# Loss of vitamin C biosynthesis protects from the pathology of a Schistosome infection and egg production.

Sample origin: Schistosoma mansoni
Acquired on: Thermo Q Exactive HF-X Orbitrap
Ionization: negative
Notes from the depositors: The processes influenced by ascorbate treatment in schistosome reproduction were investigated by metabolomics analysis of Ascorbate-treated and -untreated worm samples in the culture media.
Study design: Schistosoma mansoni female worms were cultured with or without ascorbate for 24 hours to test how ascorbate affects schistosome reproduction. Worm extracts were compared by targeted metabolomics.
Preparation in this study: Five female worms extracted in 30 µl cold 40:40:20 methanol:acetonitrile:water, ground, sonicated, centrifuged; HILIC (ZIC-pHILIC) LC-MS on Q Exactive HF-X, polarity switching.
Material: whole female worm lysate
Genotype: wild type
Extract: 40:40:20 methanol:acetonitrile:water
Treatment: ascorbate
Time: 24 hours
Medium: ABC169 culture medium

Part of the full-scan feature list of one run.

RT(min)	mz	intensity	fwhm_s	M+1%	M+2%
3.29	695.312	9.0e4	11	-	-
3.30	619.289	1.3e6	24	-	-
3.30	148.906	6.5e5	8	-	-
3.30	375.031	6.1e5	16	-	-
3.30	623.321	4.9e5	13	-	-
3.30	229.156	4.2e5	34	-	-
3.30	210.089	4.1e5	23	-	-
3.30	202.109	2.2e5	16	-	-
3.30	249.083	2.2e5	10	-	-
3.30	352.065	2.2e5	13	-	-
3.30	279.085	2.0e5	19	-	-
3.30	154.087	1.7e5	15	-	-
3.30	116.921	1.5e5	14	-	-
3.30	437.268	1.3e5	18	-	-
3.30	227.093	1.3e5	19	-	-
3.30	757.355	1.2e5	11	-	-
3.30	88.263	1.1e5	6	-	-
3.30	179.919	8.4e4	21	-	-
3.32	149.024	1.5e6	41	-	-
3.32	116.928	1.2e6	15	-	-
3.32	124.991	9.0e5	17	-	-
3.32	234.064	5.7e5	11	20	-
3.32	96.970	4.3e5	17	-	-
3.32	143.035	4.1e5	44	-	-
3.32	508.304	4.1e5	32	37	-
3.32	470.128	3.3e5	17	-	-
3.32	621.304	3.2e5	10	-	-
3.32	247.072	3.0e5	19	-	-
3.32	236.093	2.6e5	13	-	-
3.32	132.923	2.4e5	14	-	-
3.32	613.336	2.0e5	11	-	-
3.32	93.035	1.8e5	8	-	-
3.32	480.273	1.6e5	11	-	-
3.32	179.989	1.5e5	11	-	-
3.32	156.067	1.5e5	15	-	-
3.32	162.866	1.4e5	37	-	-
3.32	99.027	8.5e4	16	-	-
3.34	127.040	2.4e6	13	6	-
3.34	597.305	1.3e6	18	30	-
3.34	115.921	1.1e6	15	-	-
3.34	130.944	9.9e5	13	-	-
3.34	83.050	5.0e5	14	-	-
3.34	186.056	4.6e5	21	-	-
3.34	212.060	2.0e5	11	-	-
3.34	161.082	2.0e5	23	-	-
3.34	77.005	1.7e5	11	-	-
3.34	864.577	1.5e5	14	-	-
3.34	117.929	1.5e5	26	-	-
3.34	722.513	1.2e5	7	-	-
3.34	550.315	1.2e5	9	-	-
3.34	173.957	1.1e5	16	-	-
3.34	131.944	1.1e5	7	-	-
3.34	197.155	1.0e5	33	-	-
3.34	167.058	8.5e4	17	-	-
3.36	585.341	1.9e6	13	34	7
3.36	524.299	1.0e6	14	35	-
3.36	599.342	3.5e5	9	-	-
3.36	681.324	3.2e5	14	-	-
3.36	180.878	2.2e5	9	-	-
3.36	178.072	2.1e5	48	-	-
3.36	599.588	2.0e5	13	45	-
3.36	595.289	1.9e5	14	52	-
3.36	138.987	1.7e5	25	-	-
3.36	184.984	1.7e5	98	-	-
3.36	149.831	1.2e5	10	-	-
3.36	128.933	1.2e5	14	-	-
3.36	180.016	9.8e4	6	-	-
3.36	117.001	8.8e4	24	-	-
3.38	583.325	4.5e5	13	33	-
3.38	585.305	4.5e5	11	35	-
3.38	599.045	2.8e5	15	33	-
3.38	255.230	2.5e5	15	-	-
3.40	137.036	1.5e6	30	-	-
3.40	121.005	1.5e5	38	-	-
3.40	87.030	1.4e5	15	-	-
3.40	121.026	9.4e4	14	-	-
3.40	258.036	8.8e4	8	-	-
3.42	143.071	1.4e6	38	-	-
3.42	151.040	1.2e5	16	-	-
3.42	192.958	1.1e5	25	-	-
3.42	227.057	8.4e4	9	-	-
3.44	146.909	2.4e6	7	-	-
3.44	557.310	8.2e5	16	26	-
3.44	134.895	1.9e5	16	-	-
3.44	74.025	1.1e5	16	-	-
3.48	178.880	7.5e5	14	-	-
3.48	180.879	3.3e5	10	-	-
3.48	176.984	2.0e5	32	-	-
3.48	239.060	1.1e5	61	-	-
3.49	141.056	1.0e5	39	-	-
3.49	158.046	8.3e4	56	-	-
3.51	261.134	8.3e5	13	12	-
3.53	156.991	1.4e6	15	-	-
3.53	106.041	3.4e5	11	-	-
3.53	121.054	1.7e5	46	-	-
3.55	224.166	4.3e5	30	-	-
3.55	615.315	1.8e5	16	-	-
3.55	203.033	1.2e5	14	-	-
3.55	127.003	1.2e5	13	-	-
3.57	385.975	1.9e5	70	-	-
3.57	413.339	1.5e5	13	-	-
3.57	431.229	1.3e5	13	-	-
3.57	300.182	1.2e5	15	-	-
3.59	167.837	1.7e5	35	-	-
3.59	695.312	8.5e4	28	-	-
3.59	152.048	8.5e4	29	-	-
3.63	156.991	1.7e6	5	-	-
3.63	159.103	1.9e5	16	-	-
3.63	127.003	1.1e5	10	-	-
3.63	129.030	8.6e4	7	-	-
3.65	327.135	1.5e5	16	-	-
3.65	169.834	1.3e5	23	-	-
3.65	399.323	1.1e5	10	-	-
3.65	255.226	1.0e5	28	-	-
3.69	94.981	2.3e6	6	-	-
3.69	121.005	1.6e5	15	-	-
3.69	499.740	9.5e4	23	-	-
3.69	215.140	9.0e4	16	-	-
3.71	168.989	2.1e6	63	-	-
3.71	121.031	7.9e5	7	-	-
3.71	86.025	1.6e5	56	-	-
3.71	151.040	9.5e4	7	-	-
3.74	192.067	4.4e5	110	13	-
3.74	220.065	1.2e5	16	-	-
3.76	85.004	5.6e5	128	-	-
3.76	74.025	1.8e5	16	-	-
3.76	126.020	1.3e5	26	-	-
3.76	112.004	8.7e4	56	-	-
3.78	105.019	1.1e5	38	-	-
3.80	499.238	1.2e5	21	-	-
3.82	156.991	1.8e6	15	-	-
3.82	179.056	3.5e5	76	-	-
3.82	200.039	1.3e5	21	-	-
3.84	137.065	1.0e5	16	-	-
3.84	225.427	9.5e4	7	-	-
3.84	119.059	8.7e4	34	-	-
3.84	242.985	8.5e4	53	-	-
3.88	168.989	1.8e6	7	-	-
3.88	93.046	1.5e6	5	-	-
3.88	293.151	1.2e5	13	-	-
3.90	241.119	4.1e5	16	15	-
3.92	80.965	8.0e5	15	-	-
3.92	126.017	6.4e5	103	-	-
3.92	83.025	4.6e5	7	-	-
3.92	106.041	4.0e5	5	-	-
3.92	125.899	2.7e5	61	-	-
3.92	74.025	1.7e5	7	-	-
3.92	190.054	1.1e5	11	-	-
3.92	188.093	9.3e4	11	-	-
3.92	85.015	8.7e4	10	-	-
3.92	155.046	8.5e4	7	-	-
3.95	255.156	1.1e5	19	-	-
3.97	227.140	2.4e5	13	-	-
3.97	649.783	1.5e5	15	-	-
3.97	158.082	1.4e5	33	-	-
3.97	79.957	1.2e5	26	-	-
3.97	229.012	9.4e4	24	-	-
3.99	212.075	2.6e5	81	-	-
3.99	125.036	8.4e4	38	-	-
4.01	154.051	8.8e4	76	-	-
4.03	156.991	2.3e6	30	-	-
4.03	168.989	2.1e6	32	-	-
4.03	123.902	1.2e6	49	-	-
4.03	138.039	7.9e5	23	-	-
4.03	178.051	4.6e5	13	-	-
4.03	180.067	4.2e5	38	-	-
4.03	298.943	2.7e5	14	-	-
4.03	247.119	2.2e5	15	-	-
4.03	213.038	1.5e5	22	-	-
4.03	255.159	9.7e4	17	-	-
4.03	151.007	9.2e4	13	-	-
4.05	130.939	1.7e6	11	-	-
4.05	201.125	3.0e5	15	-	-
4.05	137.006	1.7e5	14	-	-
4.05	138.033	1.1e5	25	-	-
4.05	134.866	1.1e5	8	-	-
4.05	132.935	8.6e4	9	-	-
4.05	236.093	8.5e4	13	-	-
4.07	431.212	1.2e5	10	60	-
4.07	225.428	8.9e4	9	-	-
4.07	140.986	8.8e4	19	-	-
4.07	119.011	8.7e4	21	-	-
4.09	105.019	1.4e5	26	-	-
4.09	147.030	9.9e4	21	-	-
4.11	326.111	1.4e6	19	-	-
4.11	74.025	1.7e5	14	-	-
4.11	130.938	1.5e5	10	-	-
4.11	136.991	1.3e5	18	-	-
4.11	266.985	1.3e5	9	-	-
4.11	235.109	1.2e5	14	-	-
4.11	207.051	1.0e5	39	-	-
4.13	98.025	5.3e5	89	-	-
4.13	116.035	2.4e5	71	-	-
4.13	112.040	1.4e5	67	-	-
4.13	217.062	1.0e5	33	-	-
4.14	266.090	4.2e5	21	13	-
4.14	302.066	2.6e5	18	-	-
4.14	255.225	1.2e5	14	-	-
4.14	255.089	1.2e5	21	-	-
4.14	123.056	1.1e5	40	-	-
